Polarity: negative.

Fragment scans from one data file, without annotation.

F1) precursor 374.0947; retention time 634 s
59.013:8 61.984:100 75.963:2

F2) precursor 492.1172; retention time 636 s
61.982:21 61.989:100 394.827:9

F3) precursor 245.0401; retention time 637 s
59.011:11 78.956:100 96.967:8 148.971:4 152.991:42 166.977:3 171.002:26 245.039:3

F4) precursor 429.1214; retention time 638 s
59.012:8 92.022:4 135.028:100 204.971:2

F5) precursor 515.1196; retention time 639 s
44.996:29 59.008:14 59.012:37 61.985:65 71.011:14 72.990:14 89.020:37 99.006:29 119.032:37 141.013:14 149.037:14 161.044:21 179.051:100 221.063:29 310.928:29 334.901:21 379.121:29 397.128:55

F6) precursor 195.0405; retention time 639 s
58.027:3 59.013:6 75.005:20 76.965:3 79.954:74 80.968:7 106.976:7 116.924:14 124.002:21 158.914:4 159.889:60 176.891:100 180.059:4 195.041:6

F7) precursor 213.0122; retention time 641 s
45.989:17 78.958:100 109.064:17 138.979:17 141.997:20 152.999:40

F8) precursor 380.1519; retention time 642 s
41.001:3 59.008:8 59.011:16 61.987:16 71.007:4 71.012:30 89.020:70 101.022:12 113.016:4 119.032:86 131.030:4 146.075:8 200.085:4 248.042:3 263.101:8 308.132:100

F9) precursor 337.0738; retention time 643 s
59.011:38 85.027:6 87.006:3 99.004:3 111.008:3 113.995:15 115.002:10 127.001:6 129.019:6 141.016:3 157.013:10 169.006:3 174.016:43 277.052:100 337.074:35

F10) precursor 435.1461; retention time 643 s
59.008:4 59.011:12 69.031:38 85.022:4 113.022:100 157.012:21 165.064:4 188.937:53 270.942:50 372.842:4

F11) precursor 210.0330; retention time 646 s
59.013:6 72.002:2 88.039:100

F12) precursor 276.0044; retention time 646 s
59.009:16 88.037:100 121.027:14 202.027:14

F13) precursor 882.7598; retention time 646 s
665.822:17 800.793:100 821.056:17

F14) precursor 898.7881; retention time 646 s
141.009:100 141.013:100 499.820:87 792.818:100 800.731:100 816.774:100 836.775:87

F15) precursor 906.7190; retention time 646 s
141.014:100 680.965:43 762.955:100 824.704:100 844.814:49 906.714:100

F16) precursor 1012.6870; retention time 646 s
870.984:43 930.679:100 958.739:43 1012.681:100

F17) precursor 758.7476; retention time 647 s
141.013:33 632.796:29 718.723:33 758.748:100

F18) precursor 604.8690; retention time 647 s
248.948:29 400.846:33 416.897:100 440.830:67 440.853:67 460.889:33 498.904:67 522.851:100

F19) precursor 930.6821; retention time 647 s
72.006:17 199.074:17 868.759:17 930.672:100

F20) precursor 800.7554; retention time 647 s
59.015:27 141.009:100 658.920:27 678.960:32 718.701:32 718.757:100 800.759:100

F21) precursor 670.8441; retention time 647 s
88.037:16 141.014:20 308.129:16 444.892:16 506.795:39 506.839:100 565.245:16 588.784:20 588.811:39 588.859:39 608.830:20 618.953:16

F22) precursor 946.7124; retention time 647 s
801.890:87 822.812:100 864.712:100

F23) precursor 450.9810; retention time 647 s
99.003:21 141.011:24 157.112:21 188.929:24 199.084:21 204.973:75 246.978:75 286.959:24 286.964:100 433.210:21

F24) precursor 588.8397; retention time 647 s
347.425:7 400.889:26 506.796:17 506.824:100 506.847:74

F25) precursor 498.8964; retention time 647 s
111.004:4 119.031:9 228.930:22 272.940:9 294.900:9 303.923:4 310.934:100 321.090:4 334.889:18 374.916:4 392.929:9 398.869:18

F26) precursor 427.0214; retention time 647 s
141.018:100 181.010:6 400.855:7

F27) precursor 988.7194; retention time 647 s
141.019:50 762.946:21 824.699:24 906.671:24 906.692:100 906.755:50 926.827:21 988.719:100

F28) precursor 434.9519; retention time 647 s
141.055:10 184.986:10 188.943:51 270.948:100 292.930:10 295.076:10 310.872:25 351.801:10 372.859:12

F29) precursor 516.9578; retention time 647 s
59.009:13 88.044:11 141.011:13 170.040:11 187.099:13 267.922:11 270.944:100 294.894:13 294.896:40 352.953:89 390.891:13 392.886:40 392.997:13 410.811:13 416.822:27 416.842:40 434.826:13 454.849:13

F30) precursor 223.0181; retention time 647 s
59.012:100
